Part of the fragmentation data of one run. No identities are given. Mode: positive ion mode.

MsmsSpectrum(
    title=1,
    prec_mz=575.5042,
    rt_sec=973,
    peakList=[(123.1171, 1), (258.1532, 1), (283.2246, 1), (529.3400, 2), (542.8873, 1), (543.1245, 3), (562.1070, 1), (566.8646, 2), (569.3619, 2), (575.5046, 100)]
)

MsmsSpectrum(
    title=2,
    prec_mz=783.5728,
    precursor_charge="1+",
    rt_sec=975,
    peakList=[(86.0967, 10), (124.9996, 8), (146.9820, 10), (147.9853, 2), (162.0625, 2), (184.0736, 100), (184.1245, 2), (185.0757, 19), (201.1257, 2), (432.0746, 3), (478.3281, 2), (527.3264, 2), (579.5199, 2), (589.2968, 3), (598.4847, 2), (599.5054, 2), (600.5073, 6), (723.4941, 2), (724.4918, 13), (725.5068, 2), (756.5515, 2), (783.5729, 35)]
)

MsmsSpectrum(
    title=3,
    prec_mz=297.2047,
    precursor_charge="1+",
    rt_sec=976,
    peakList=[(69.0725, 24), (90.0606, 26), (97.1019, 49), (97.1318, 3), (155.9691, 14), (217.0322, 11), (221.9877, 3), (223.1502, 13), (223.8699, 6), (233.8619, 50), (242.8718, 19), (246.9898, 72), (250.2176, 36), (258.9445, 34), (259.0193, 3), (282.0553, 36), (297.2038, 100)]
)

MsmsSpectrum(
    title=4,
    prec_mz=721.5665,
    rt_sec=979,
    peakList=[(184.0731, 8), (185.0765, 3), (185.1963, 1), (297.2361, 1), (430.1304, 2), (448.4305, 1), (454.4751, 1), (461.6523, 1), (523.6367, 1), (526.6496, 3), (595.3175, 2), (634.2501, 1), (698.3177, 2), (704.3983, 1), (708.6752, 4), (713.2005, 2), (715.3879, 1), (721.5656, 100)]
)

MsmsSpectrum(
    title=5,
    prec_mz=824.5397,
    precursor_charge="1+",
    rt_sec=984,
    peakList=[(67.0137, 4), (86.0977, 18), (125.0958, 5), (146.9807, 19), (163.0149, 3), (184.0757, 3), (185.0787, 5), (363.1723, 5), (438.1875, 2), (447.1594, 2), (478.3315, 5), (504.3387, 3), (551.5068, 5), (573.4861, 14), (586.2708, 2), (598.3833, 3), (697.4785, 23), (698.4730, 3), (710.8339, 4), (711.6567, 2), (756.5520, 100), (757.5532, 12)]
)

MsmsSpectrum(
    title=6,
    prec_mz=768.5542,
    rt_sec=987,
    peakList=[(316.3502, 1), (327.3242, 1), (370.1624, 1), (563.5081, 1), (697.4832, 1), (734.5698, 2), (743.6296, 1), (754.5349, 2), (756.5512, 8), (756.6686, 1), (757.5602, 4), (758.5701, 1), (760.2576, 1), (768.5534, 100)]
)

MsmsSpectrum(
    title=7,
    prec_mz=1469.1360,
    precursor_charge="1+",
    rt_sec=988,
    peakList=[(86.0957, 2), (87.1017, 2), (184.0737, 55), (185.0753, 4), (697.4711, 1), (706.5388, 1), (707.5449, 1), (720.5591, 1), (734.5670, 36), (735.4542, 1), (735.5715, 37), (735.6546, 2), (736.5684, 2), (739.4383, 1), (748.5793, 3), (749.5894, 2), (918.6294, 1), (1275.9440, 2), (1372.0063, 3), (1409.0657, 1), (1420.6116, 1), (1469.1360, 100)]
)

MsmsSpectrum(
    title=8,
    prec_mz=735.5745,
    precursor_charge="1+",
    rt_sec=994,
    peakList=[(86.0971, 2), (124.9998, 2), (184.0745, 100), (185.0766, 11), (735.5742, 11)]
)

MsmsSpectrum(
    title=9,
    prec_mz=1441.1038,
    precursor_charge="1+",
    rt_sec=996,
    peakList=[(184.0739, 100), (184.1270, 1), (185.0755, 11), (706.5328, 13), (707.5408, 17), (709.8591, 1), (721.5375, 3), (734.5683, 17), (735.5706, 19), (735.6746, 2), (736.0854, 1), (736.2393, 1), (742.5278, 2), (749.5917, 1), (756.5493, 3), (757.5493, 3), (1258.0316, 2), (1330.3357, 1), (1380.9911, 1), (1410.5253, 6), (1428.7526, 5), (1441.1040, 97)]
)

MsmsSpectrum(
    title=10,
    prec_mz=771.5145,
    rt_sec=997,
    peakList=[(252.9863, 1), (599.5027, 4), (660.9136, 1), (707.3821, 1), (713.6512, 1), (724.8911, 1), (736.5767, 2), (739.7866, 1), (748.0058, 1), (748.2784, 1), (752.9007, 3), (753.1097, 1), (756.5457, 4), (758.5682, 1), (759.5592, 1), (761.5865, 4), (771.5165, 100)]
)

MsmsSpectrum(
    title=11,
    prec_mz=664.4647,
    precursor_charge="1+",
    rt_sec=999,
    peakList=[(57.0682, 39), (58.0712, 17), (87.0402, 11), (89.0576, 57), (133.0876, 100), (165.0897, 22), (177.1149, 13), (177.1283, 18), (233.1905, 20), (264.0006, 17), (264.1708, 19), (277.2138, 57), (278.2171, 18), (321.2454, 41), (495.2621, 21), (496.2705, 76), (535.3062, 13), (541.3641, 14), (551.3304, 17), (552.3329, 57), (608.3939, 52), (647.4404, 25)]
)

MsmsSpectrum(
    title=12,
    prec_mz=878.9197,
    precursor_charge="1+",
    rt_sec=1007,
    peakList=[(133.0825, 5), (184.0736, 3), (186.2207, 9), (187.2229, 5), (286.9871, 3), (425.4464, 79), (425.8792, 3), (426.4506, 100), (427.4537, 10), (448.4356, 2), (452.3845, 2), (453.4765, 73), (454.4290, 4), (454.4800, 69), (456.0768, 2), (481.2729, 3), (546.2139, 4), (616.8441, 6), (697.4767, 3), (720.2195, 5), (757.1874, 8), (844.5815, 3)]
)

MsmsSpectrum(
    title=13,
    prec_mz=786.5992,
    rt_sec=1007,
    peakList=[(85.1068, 1), (184.0692, 6), (333.1668, 2), (447.4499, 1), (545.4407, 1), (609.8758, 2), (693.7586, 1), (705.5230, 1), (724.7190, 1), (731.5240, 1), (740.4302, 1), (759.0542, 2), (761.2669, 1), (767.3763, 2), (782.5266, 2), (783.2448, 2), (784.3522, 1), (786.5959, 100)]
)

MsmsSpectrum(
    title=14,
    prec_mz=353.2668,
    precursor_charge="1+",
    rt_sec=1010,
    peakList=[(82.0737, 4), (95.0846, 4), (97.0256, 2), (111.0804, 9), (111.1053, 1), (147.0765, 8), (152.9001, 2), (185.0824, 2), (217.9736, 2), (233.0873, 6), (242.8670, 4), (242.9086, 9), (247.0618, 10), (247.1074, 1), (257.0993, 2), (275.1810, 4), (287.0049, 4), (296.1948, 1), (300.8189, 4), (317.8935, 1), (351.1863, 1), (353.2666, 100)]
)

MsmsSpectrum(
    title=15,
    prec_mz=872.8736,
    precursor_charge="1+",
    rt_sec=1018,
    peakList=[(59.0493, 4), (86.0971, 4), (89.0632, 5), (146.9830, 4), (208.1486, 4), (425.4502, 4), (426.4465, 5), (447.4294, 84), (448.4326, 100), (449.1803, 4), (449.4322, 3), (475.4596, 5), (538.3561, 3), (589.2737, 5), (599.5051, 6), (621.4857, 11), (745.4763, 10), (756.5472, 7), (804.5532, 46), (805.5550, 15), (809.1014, 4), (840.5366, 3)]
)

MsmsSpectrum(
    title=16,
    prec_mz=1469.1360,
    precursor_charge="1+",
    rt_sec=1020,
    peakList=[(86.0942, 3), (125.0012, 3), (184.0740, 85), (185.0791, 3), (198.0877, 2), (728.5074, 1), (734.5689, 50), (735.5714, 42), (735.6713, 2), (735.8693, 1), (736.5753, 1), (737.2083, 1), (738.7505, 1), (748.5837, 2), (748.6221, 1), (749.5961, 1), (756.5443, 1), (763.5972, 2), (820.6545, 3), (918.6278, 2), (1428.4268, 3), (1469.1331, 100)]
)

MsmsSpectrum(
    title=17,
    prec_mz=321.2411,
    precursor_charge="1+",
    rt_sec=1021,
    peakList=[(55.0541, 17), (147.0779, 16), (164.9945, 6), (260.0299, 16), (269.2748, 8), (321.2375, 100)]
)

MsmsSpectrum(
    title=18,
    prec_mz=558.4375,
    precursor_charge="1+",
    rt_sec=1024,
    peakList=[(72.0835, 7), (74.0945, 20), (132.1421, 1), (137.1332, 6), (162.9568, 5), (189.1635, 4), (207.0506, 1), (245.0912, 2), (256.2632, 22), (257.2667, 7), (281.1479, 5), (295.1906, 2), (305.1685, 3), (346.9206, 2), (360.0656, 3), (372.3451, 1), (388.7580, 4), (450.2950, 4), (479.4830, 3), (494.4340, 2), (548.7653, 4), (558.4383, 100)]
)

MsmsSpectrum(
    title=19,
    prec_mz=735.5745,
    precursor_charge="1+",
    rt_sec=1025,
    peakList=[(86.0962, 2), (184.0735, 100), (184.1373, 3), (184.1578, 1), (185.0766, 12), (186.0820, 1), (496.3369, 1), (735.5721, 11)]
)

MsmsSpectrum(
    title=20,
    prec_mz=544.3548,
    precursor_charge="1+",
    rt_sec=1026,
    peakList=[(59.0591, 1), (60.0538, 2), (60.0807, 85), (79.0548, 3), (91.0549, 1), (99.0808, 2), (111.0797, 2), (133.1001, 16), (135.0818, 1), (149.0999, 3), (157.0970, 2), (171.1012, 14), (184.0736, 100), (184.1214, 1), (189.1139, 8), (251.1256, 2), (337.1963, 4), (485.2574, 3), (485.2927, 3), (485.4491, 1), (526.3278, 2)]
)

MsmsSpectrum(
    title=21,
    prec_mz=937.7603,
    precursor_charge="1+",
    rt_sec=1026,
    peakList=[(55.0526, 1), (73.0615, 2), (86.0982, 3), (91.0541, 2), (107.0864, 1), (127.0779, 2), (129.0885, 2), (133.1012, 34), (134.1045, 2), (149.0965, 9), (153.0896, 1), (171.1033, 9), (185.0797, 1), (189.1129, 13), (242.2816, 2), (320.1992, 1), (337.1991, 4), (355.0670, 2), (395.0924, 1), (453.4786, 100), (454.4781, 6), (485.2931, 3)]
)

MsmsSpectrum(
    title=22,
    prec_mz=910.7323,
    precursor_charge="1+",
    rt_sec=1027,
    peakList=[(85.0656, 6), (99.0445, 7), (103.0746, 3), (133.1009, 62), (134.1052, 18), (149.0968, 10), (150.0991, 3), (171.1013, 10), (172.1051, 11), (186.2222, 3), (189.1122, 21), (190.1179, 7), (283.1670, 3), (328.1777, 10), (337.2009, 5), (425.4473, 100), (426.3376, 5), (426.4494, 90), (427.4457, 7), (485.2967, 6), (507.2742, 4), (645.9707, 6)]
)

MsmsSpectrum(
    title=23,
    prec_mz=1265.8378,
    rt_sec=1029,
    peakList=[(749.3811, 1), (761.5697, 2), (766.0576, 2), (780.5587, 6), (781.5562, 10), (782.5569, 1), (782.9791, 1), (785.4927, 1), (1241.8287, 1), (1265.8350, 100)]
)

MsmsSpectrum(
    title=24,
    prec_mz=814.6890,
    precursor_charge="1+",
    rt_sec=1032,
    peakList=[(57.0693, 3), (86.0972, 6), (89.0620, 3), (124.9993, 4), (131.0735, 5), (146.9812, 2), (184.0737, 100), (185.0790, 13), (193.1440, 2), (295.1548, 2), (313.2772, 3), (443.2421, 1), (490.3236, 2), (628.5436, 2), (689.6464, 3), (756.4992, 2), (756.5525, 15), (757.5518, 2), (776.4233, 1), (786.1735, 2), (796.6683, 2), (814.6995, 3)]
)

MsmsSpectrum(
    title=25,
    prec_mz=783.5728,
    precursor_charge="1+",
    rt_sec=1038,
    peakList=[(60.0802, 1), (72.0822, 3), (85.1001, 1), (86.0960, 6), (146.9808, 11), (184.0735, 100), (185.0769, 11), (240.2401, 2), (527.3291, 2), (579.5247, 1), (600.5049, 3), (601.5104, 2), (723.4885, 2), (724.4925, 10), (783.5726, 22)]
)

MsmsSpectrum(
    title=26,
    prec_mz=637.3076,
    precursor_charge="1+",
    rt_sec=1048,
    peakList=[(57.0703, 3), (71.0833, 2), (104.1049, 2), (146.9812, 7), (310.3097, 3), (313.2689, 3), (337.0224, 6), (393.0831, 4), (459.2461, 2), (469.1118, 1), (470.1137, 3), (519.3182, 2), (525.1788, 26), (526.1866, 7), (574.4957, 2), (581.2450, 100), (582.0829, 2), (582.2488, 5), (584.8335, 3), (605.3831, 2), (618.5438, 2), (637.3058, 47)]
)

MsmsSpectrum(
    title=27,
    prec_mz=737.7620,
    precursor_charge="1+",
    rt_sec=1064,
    peakList=[(86.0978, 1), (104.1029, 1), (124.9994, 2), (158.1877, 2), (184.0734, 42), (185.0774, 18), (186.0791, 8), (186.2220, 3), (187.0820, 4), (285.8472, 1), (341.2402, 1), (369.3841, 100), (370.3072, 1), (370.3839, 2), (478.3323, 1), (597.4816, 1)]
)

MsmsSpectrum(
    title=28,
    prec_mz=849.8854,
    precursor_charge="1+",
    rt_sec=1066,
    peakList=[(57.0702, 5), (59.0516, 4), (146.9800, 5), (184.0706, 4), (355.0731, 3), (369.3823, 31), (370.3824, 5), (371.3849, 5), (397.4157, 86), (398.4236, 4), (420.3951, 4), (453.4788, 100), (454.4821, 7), (480.5035, 5), (481.5083, 27), (504.3374, 3), (598.4828, 3), (621.4337, 3), (722.4776, 6), (752.5200, 3), (781.5519, 10), (782.5665, 11)]
)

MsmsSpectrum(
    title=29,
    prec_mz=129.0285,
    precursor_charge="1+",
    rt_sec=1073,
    peakList=[(56.9423, 10), (66.9472, 5), (68.9818, 34), (72.9383, 14), (76.9990, 12), (79.0125, 9), (84.9239, 3), (84.9603, 6), (85.0117, 3), (85.1034, 2), (97.0041, 100), (97.0495, 1), (109.0239, 37), (109.0537, 1)]
)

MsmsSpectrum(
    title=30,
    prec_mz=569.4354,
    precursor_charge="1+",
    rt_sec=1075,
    peakList=[(73.0449, 76), (95.0879, 48), (119.0870, 42), (123.1197, 55), (130.0376, 44), (173.1558, 48), (219.1243, 40), (276.8642, 33), (277.1975, 39), (281.0458, 99), (313.2717, 52), (314.3250, 39), (418.1261, 78), (423.3425, 30), (430.2475, 51), (478.1819, 53), (479.3269, 44), (497.5173, 100), (508.8318, 38), (521.1533, 70), (523.2347, 41), (523.2952, 28)]
)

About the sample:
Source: Mus musculus
Mass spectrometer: 6545 Q-TOF LC/MS
Preparation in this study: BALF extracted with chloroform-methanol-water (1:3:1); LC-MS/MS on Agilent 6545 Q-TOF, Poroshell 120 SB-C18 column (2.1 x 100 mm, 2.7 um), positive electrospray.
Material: bronchoalveolar lavage fluid
Health: ARDS (acute respiratory distress syndrome)
Treatment: IL-10 engineered extracellular vesicles
Extract: chloroform-methanol-water (1:3:1)
Latitude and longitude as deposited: 40.00 N, 83.02 W
Study: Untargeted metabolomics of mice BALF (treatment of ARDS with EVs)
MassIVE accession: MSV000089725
